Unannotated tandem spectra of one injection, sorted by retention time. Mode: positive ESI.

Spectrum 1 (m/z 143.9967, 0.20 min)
83.9297[5] / 84.9377[3] / 84.9597[100] / 97.0078[9] / 102.9478[9] / 102.9700[15] / 120.0235[30] / 120.9807[3]
121.9661[11] / 122.0190[39]

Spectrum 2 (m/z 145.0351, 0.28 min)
84.9598[13] / 97.0076[6] / 102.9702[3] / 104.0085[2] / 121.9662[11] / 122.0191[100] / 126.9554[3] / 130.9817[5]
145.0351[2]

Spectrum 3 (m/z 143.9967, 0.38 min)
60.9869[2] / 78.9972[5] / 84.9597[100] / 97.0076[15] / 102.0132[5] / 102.9483[4] / 102.9700[15] / 120.0235[49]
121.9662[7] / 122.0191[56]

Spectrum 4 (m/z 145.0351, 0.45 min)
62.9293[2] / 84.9597[19] / 97.0075[9] / 121.9663[14] / 122.0191[100]

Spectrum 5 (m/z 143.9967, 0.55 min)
78.9971[5] / 84.9597[100] / 97.0075[11] / 102.0130[5] / 102.9701[16] / 120.0234[40] / 120.9804[3] / 121.9658[10]
122.0191[46]

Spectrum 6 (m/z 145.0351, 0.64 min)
62.9295[2] / 78.9972[2] / 84.9596[17] / 97.0076[7] / 102.9703[2] / 121.9658[13] / 122.0191[100]

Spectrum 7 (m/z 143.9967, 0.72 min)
78.9972[5] / 84.9597[100] / 97.0076[14] / 102.0126[4] / 102.9700[18] / 120.0235[38] / 120.9807[5] / 121.9661[4]
122.0191[48]

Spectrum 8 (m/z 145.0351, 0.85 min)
84.9599[18] / 97.0077[5] / 102.9702[2] / 104.0086[3] / 121.9660[13] / 122.0191[100]

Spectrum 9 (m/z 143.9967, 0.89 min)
78.9972[2] / 84.9597[100] / 97.0076[10] / 102.0127[3] / 102.9701[13] / 120.0235[37] / 120.9808[2] / 121.9660[6]
122.0191[52]

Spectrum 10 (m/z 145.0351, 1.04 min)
62.9295[2] / 84.9597[17] / 97.0076[7] / 102.9702[2] / 121.9661[10] / 122.0191[100]

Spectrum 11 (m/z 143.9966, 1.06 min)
78.9971[2] / 84.9597[100] / 97.0076[15] / 102.0131[5] / 102.9482[2] / 102.9701[18] / 120.0234[41] / 120.9801[4]
121.9662[8] / 122.0191[47]

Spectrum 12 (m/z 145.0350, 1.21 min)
84.9597[19] / 97.0076[9] / 102.9702[3] / 121.9661[16] / 122.0191[100]

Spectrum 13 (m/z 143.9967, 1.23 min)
78.9972[4] / 84.9597[100] / 97.0074[11] / 102.0131[2] / 102.9702[14] / 120.0235[38] / 120.9808[5] / 121.9658[5]
122.0191[45]

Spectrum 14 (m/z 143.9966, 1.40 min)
60.9871[2] / 78.9971[4] / 84.9597[100] / 97.0075[14] / 102.0133[4] / 102.9700[17] / 120.0235[41] / 120.9810[4]
121.9661[9] / 122.0191[49]

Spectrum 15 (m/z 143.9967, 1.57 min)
78.9970[2] / 84.9597[100] / 97.0077[17] / 102.0131[2] / 102.9702[18] / 120.0235[45] / 120.9806[3] / 121.9662[9]
122.0191[50]

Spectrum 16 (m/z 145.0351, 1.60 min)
84.9597[20] / 97.0077[7] / 102.9706[2] / 104.0087[2] / 121.9662[12] / 122.0191[100]

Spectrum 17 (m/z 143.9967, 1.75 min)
78.9972[2] / 84.9597[100] / 97.0076[15] / 102.0128[3] / 102.9699[12] / 120.0235[50] / 120.9809[7] / 121.9660[13]
122.0192[59]

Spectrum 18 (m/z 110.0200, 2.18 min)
72.9373[4] / 77.9988[13] / 87.0040[100] / 88.0040[2] / 90.9476[3] / 96.0093[8]

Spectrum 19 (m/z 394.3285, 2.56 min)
58.9363[1] / 155.1794[2] / 270.2594[2] / 313.3462[2] / 353.0836[2] / 372.2043[2] / 394.3291[100]

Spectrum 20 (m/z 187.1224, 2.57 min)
88.0215[16] / 122.9642[20] / 145.1005[2] / 145.9799[3] / 159.9318[2] / 163.9879[2] / 187.1225[100]

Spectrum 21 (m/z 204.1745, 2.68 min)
72.9372[7] / 90.9475[2] / 113.9636[100] / 131.9741[35] / 154.9901[9] / 204.1745[24]

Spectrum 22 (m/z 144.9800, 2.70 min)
62.9294[20] / 103.9554[14] / 121.9660[100] / 144.9820[4]

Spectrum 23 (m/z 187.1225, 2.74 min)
83.0857[3] / 88.0215[20] / 121.0320[2] / 122.9642[15] / 131.9201[2] / 145.9794[2] / 187.1222[100]

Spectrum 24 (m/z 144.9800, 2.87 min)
62.9294[17] / 103.9554[13] / 121.9660[100] / 144.9820[4]

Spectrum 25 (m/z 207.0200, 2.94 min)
115.9639[100] / 133.9745[19] / 152.1324[3] / 165.9910[12] / 184.0012[6]

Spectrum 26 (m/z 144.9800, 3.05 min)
62.9294[19] / 103.9554[12] / 121.9660[100] / 144.9820[5]

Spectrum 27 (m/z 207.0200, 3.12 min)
115.9640[100] / 116.9720[3] / 124.9365[2] / 133.9744[22] / 165.9903[4] / 166.0600[2] / 184.0012[10]

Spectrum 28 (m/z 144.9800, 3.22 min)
62.9294[19] / 103.9554[12] / 120.9650[3] / 121.9660[100] / 144.9823[5]

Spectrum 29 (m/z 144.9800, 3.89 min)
62.9294[20] / 103.9557[13] / 120.9651[2] / 121.9661[100] / 144.9821[3]

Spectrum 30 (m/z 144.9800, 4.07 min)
62.9294[19] / 103.9553[14] / 121.9660[100] / 144.9823[5]

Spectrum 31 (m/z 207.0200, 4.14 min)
115.9639[100] / 122.9241[2] / 133.9746[23] / 135.0951[2] / 157.9445[2] / 165.9905[10] / 184.0016[16]

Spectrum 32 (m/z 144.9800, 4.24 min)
62.9294[19] / 103.9556[14] / 121.9661[100]

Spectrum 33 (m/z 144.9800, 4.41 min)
62.9294[14] / 103.9554[14] / 120.9646[2] / 121.9661[100] / 144.9822[5]

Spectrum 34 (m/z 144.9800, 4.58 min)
62.9295[20] / 103.9553[14] / 120.9649[2] / 121.9660[100] / 144.9819[3]

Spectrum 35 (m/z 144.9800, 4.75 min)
62.9294[18] / 103.9554[14] / 120.9652[2] / 121.9661[100] / 144.9820[2]

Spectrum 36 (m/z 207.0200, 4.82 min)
54.0188[2] / 105.9923[2] / 115.9640[100] / 133.9744[25] / 165.9902[2] / 184.0013[15] / 204.2471[2]

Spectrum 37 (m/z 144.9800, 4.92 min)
62.9294[15] / 103.9556[14] / 120.9649[3] / 121.9660[100] / 144.9825[2]

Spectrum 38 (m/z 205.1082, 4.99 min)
115.9640[100] / 116.9719[2] / 133.9744[28] / 138.9798[2] / 156.9905[3] / 165.9914[8] / 184.0016[12]

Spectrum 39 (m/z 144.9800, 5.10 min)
62.9294[21] / 103.9554[13] / 120.9646[3] / 121.9661[100] / 144.9819[3]

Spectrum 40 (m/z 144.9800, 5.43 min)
62.9294[18] / 103.9557[12] / 120.9649[3] / 121.9660[100] / 144.9819[2]

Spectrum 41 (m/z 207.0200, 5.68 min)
115.9639[100] / 133.9745[25] / 156.9905[2] / 164.0812[2] / 165.9911[7] / 166.0972[5] / 184.0009[12]

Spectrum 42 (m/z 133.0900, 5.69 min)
89.0018[34] / 89.0597[100] / 91.0542[5] / 98.0070[20]

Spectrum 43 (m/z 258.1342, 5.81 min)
58.0656[81] / 96.9584[12] / 109.0612[14] / 135.0903[18] / 173.0805[17] / 216.1256[16] / 217.0714[13] / 235.8699[13]
240.2694[15] / 258.1333[100]

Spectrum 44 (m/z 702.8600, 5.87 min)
90.9766[62] / 113.0744[3] / 158.9640[62] / 226.9514[100] / 291.2780[3] / 362.9268[6]

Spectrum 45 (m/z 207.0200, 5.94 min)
80.9478[4] / 113.9634[5] / 115.9639[100] / 116.9726[4] / 133.9744[25] / 148.0865[3] / 156.9907[4] / 165.1134[5]
165.9908[8] / 184.0012[11]

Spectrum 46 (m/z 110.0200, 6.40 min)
72.9372[4] / 77.9988[14] / 87.0040[100] / 90.9477[2] / 96.0092[9]

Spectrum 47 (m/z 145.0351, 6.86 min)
62.9293[4] / 84.9598[13] / 97.0074[10] / 104.0084[3] / 121.9662[12] / 122.0191[100]

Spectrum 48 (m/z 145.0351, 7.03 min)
84.9598[16] / 97.0075[7] / 104.0087[3] / 121.9660[14] / 122.0191[100] / 123.0228[2]

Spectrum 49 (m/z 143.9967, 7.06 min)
84.9598[100] / 97.0074[13] / 102.0132[2] / 102.9480[2] / 102.9703[14] / 120.0235[34] / 120.9650[2] / 120.9806[2]
121.9661[10] / 122.0192[48]

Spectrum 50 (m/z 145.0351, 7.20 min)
84.9597[14] / 97.0078[5] / 102.9703[2] / 103.9560[2] / 104.0083[2] / 121.9662[11] / 122.0191[100] / 126.9554[4]

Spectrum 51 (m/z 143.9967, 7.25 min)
78.9973[2] / 84.9597[100] / 97.0075[13] / 102.0128[2] / 102.9480[5] / 102.9702[16] / 120.0235[48] / 120.9808[6]
121.9660[9] / 122.0192[55]

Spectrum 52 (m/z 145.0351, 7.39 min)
78.9973[2] / 84.9598[20] / 97.0076[7] / 104.0091[2] / 121.9664[11] / 122.0191[100]

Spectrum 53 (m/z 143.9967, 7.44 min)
83.9299[2] / 84.9597[100] / 97.0075[12] / 102.0129[2] / 102.9479[2] / 102.9703[17] / 120.0234[45] / 121.9662[10]
122.0191[58]

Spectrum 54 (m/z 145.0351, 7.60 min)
84.9598[17] / 97.0078[7] / 104.0091[4] / 121.9661[12] / 122.0192[100]

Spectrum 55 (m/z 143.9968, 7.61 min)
84.9598[100] / 97.0076[17] / 102.0131[2] / 102.9483[4] / 102.9701[16] / 120.0235[38] / 120.9805[2] / 121.9660[9]
122.0192[51]

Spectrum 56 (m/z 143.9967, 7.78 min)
78.9970[4] / 84.9597[100] / 97.0075[15] / 102.0130[4] / 102.9480[3] / 102.9700[14] / 120.0234[47] / 120.9807[3]
121.9661[6] / 122.0191[46]

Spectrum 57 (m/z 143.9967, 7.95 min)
78.9973[3] / 84.9597[100] / 97.0075[16] / 102.0132[3] / 102.9702[17] / 120.0235[46] / 120.9809[2] / 121.9659[8]
122.0191[51]

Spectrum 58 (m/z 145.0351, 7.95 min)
84.9598[16] / 97.0075[10] / 121.9662[12] / 122.0191[100]

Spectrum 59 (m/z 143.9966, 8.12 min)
78.9972[7] / 84.9597[100] / 97.0075[13] / 102.0129[6] / 102.9700[15] / 120.0234[47] / 120.9805[4] / 121.9658[6]
122.0190[47]

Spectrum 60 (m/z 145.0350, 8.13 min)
84.9597[16] / 97.0077[8] / 104.0085[2] / 121.9661[13] / 122.0190[100]

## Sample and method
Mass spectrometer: Q Exactive
Run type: blank
Method: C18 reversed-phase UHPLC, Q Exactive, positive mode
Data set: SEED - Rat Cecum
Repository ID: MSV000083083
